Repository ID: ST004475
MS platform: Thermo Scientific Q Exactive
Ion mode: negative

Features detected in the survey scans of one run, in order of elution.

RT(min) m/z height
17.02 97.000 6.9e4
17.07 130.061 1.8e5
17.07 124.052 1.6e5
17.07 116.035 1.2e5
17.07 135.051 9.0e4
17.07 92.034 8.1e4
17.07 124.040 7.1e4
17.07 130.051 6.1e4
17.07 118.051 5.1e4
17.07 158.082 4.3e4
17.07 191.113 3.2e4
17.07 196.073 3.1e4
17.07 89.051 2.8e4
17.10 121.072 4.0e4
17.17 240.871 3.1e4
17.17 138.067 2.7e4
17.22 236.953 3.0e5
17.23 155.063 9.3e4
17.26 116.035 1.3e5
17.26 92.034 9.3e4
17.26 154.941 8.4e4
17.26 196.904 6.9e4
17.26 130.051 6.4e4
17.26 96.939 6.0e4
17.26 77.015 5.5e4
17.26 118.051 4.7e4
17.26 127.997 4.5e4
17.26 194.819 3.3e4
17.27 144.067 5.0e4
17.27 271.228 3.5e4
17.28 120.035 3.3e5
17.28 197.012 3.0e4
17.31 140.963 1.1e5
17.31 135.045 1.0e5
17.31 300.870 2.9e4
17.32 76.970 2.6e5
17.32 141.070 1.1e5
17.33 234.914 1.8e5
17.35 194.994 2.8e4
17.36 188.905 3.1e4
17.37 154.940 8.7e4
17.39 135.051 1.0e5
17.39 346.260 7.1e4
17.39 165.078 3.6e4
17.39 116.973 3.1e4
17.42 76.970 2.5e5
17.42 94.951 7.2e4
17.43 121.073 3.0e4
17.44 262.953 3.5e4
17.46 252.924 2.9e5
17.46 314.931 5.8e4
17.47 95.976 1.5e5
17.47 141.070 1.0e5
17.47 97.000 6.7e4
17.47 127.948 4.7e4
17.47 140.986 3.2e4
17.48 95.010 8.4e4
17.51 253.924 3.2e4
17.53 130.061 2.8e5
17.53 117.056 2.4e5
17.53 94.030 2.1e5
17.53 98.025 2.1e5
17.53 124.052 1.9e5
17.53 116.035 1.5e5
17.53 92.034 1.1e5
17.53 145.087 9.1e4
17.53 269.212 8.3e4
17.53 105.017 8.2e4
17.53 90.028 7.7e4
17.53 99.047 7.1e4
17.53 159.103 6.8e4
17.53 130.051 6.5e4
17.53 151.051 6.5e4
17.53 137.061 6.2e4
17.53 137.072 5.6e4
17.53 158.082 5.1e4
17.53 144.067 5.0e4
17.53 84.009 5.0e4
17.53 94.972 3.4e4
17.53 155.083 3.2e4
17.53 153.067 3.1e4
17.53 98.967 2.9e4
17.54 247.990 4.2e4
17.55 138.067 4.1e4
17.57 155.063 1.1e5
17.59 348.912 3.6e4
17.61 98.974 3.9e4
17.63 313.931 3.2e5
17.63 330.902 5.6e4
17.63 237.958 4.8e4
17.66 237.950 1.5e5
17.66 315.927 3.4e4
17.69 278.000 1.4e5
17.70 141.071 8.8e4
17.72 76.970 3.1e5
17.72 94.951 9.7e4
17.76 165.041 3.4e4
17.76 194.993 3.3e4
17.77 155.063 9.7e4
17.80 232.925 9.7e4
17.81 76.970 3.2e5
17.81 208.935 2.4e5
17.81 166.984 1.7e5
17.81 210.932 9.9e4
17.83 130.957 5.3e4
17.84 155.064 1.1e5
17.84 95.011 1.0e5
17.84 141.071 7.8e4
17.84 335.902 5.6e4
17.84 357.938 3.0e4
17.85 336.899 2.0e5
17.86 300.968 4.6e4
17.87 173.957 2.5e5
17.87 94.951 1.1e5
17.88 174.955 1.6e5
17.88 200.023 4.3e4
17.88 120.988 3.2e4
17.89 459.327 2.0e5
17.89 154.940 1.1e5
17.89 519.348 7.1e4
17.89 522.322 6.2e4
17.89 157.976 4.6e4
17.90 136.991 2.4e5
17.92 174.962 4.2e4
17.95 233.979 3.9e4
17.96 95.010 1.1e5
17.96 156.944 6.0e4
17.97 94.951 1.1e5
17.97 140.963 7.1e4
17.98 155.947 9.3e4
17.98 96.985 6.2e4
17.99 154.940 1.1e5
18.00 96.977 2.7e5
18.05 196.994 1.8e5
18.07 155.064 1.1e5
18.07 141.071 6.7e4
18.07 121.072 3.7e4
18.08 157.006 1.3e5
18.09 418.902 2.8e4
18.10 430.390 1.9e5
18.10 402.359 8.5e4
18.13 154.940 1.0e5
18.13 94.951 1.0e5
18.13 140.963 6.7e4
18.13 431.393 5.7e4
18.19 140.964 6.0e4
18.23 154.940 9.0e4
18.29 95.010 7.0e4
18.30 155.064 8.8e4
18.30 141.071 6.1e4
18.31 379.909 3.9e4
18.34 173.957 1.2e5
18.36 380.905 6.7e4
18.37 94.951 6.4e4
18.41 141.071 5.5e4
18.46 154.939 7.4e4
18.47 86.000 3.0e5
18.50 83.001 4.1e4
18.55 83.049 3.3e4
18.58 248.973 3.6e4
18.63 275.935 4.0e4
18.64 95.010 7.5e4
18.64 155.064 7.5e4
18.64 83.049 4.1e4
18.64 118.918 3.0e4
18.69 83.050 3.0e4
18.70 94.951 7.3e4
18.70 83.001 4.4e4
18.71 140.963 5.4e4
18.71 301.932 4.7e4
18.74 95.010 7.2e4
18.75 155.063 7.0e4
18.75 141.070 5.3e4
18.81 302.928 9.1e4
18.81 206.163 3.2e4
18.81 242.961 3.1e4
18.87 95.010 6.8e4
18.87 155.064 6.7e4
18.90 94.951 6.7e4
18.90 154.940 6.5e4
18.90 83.001 4.4e4
18.99 94.951 6.2e4
18.99 154.940 6.1e4
18.99 140.963 5.6e4
19.07 83.049 4.0e4
19.08 95.011 5.5e4
19.08 155.064 5.3e4
19.19 141.071 5.9e4
19.25 155.064 4.7e4
19.26 140.963 6.3e4
19.26 94.951 5.1e4
19.31 141.070 6.6e4
19.41 140.964 7.0e4
19.48 83.050 3.5e4
19.51 83.001 4.2e4
19.66 155.064 4.8e4
19.66 95.010 4.3e4
19.73 141.071 7.7e4
19.74 173.957 5.9e4
19.77 140.963 8.2e4
19.94 141.071 7.4e4
19.94 140.964 7.2e4
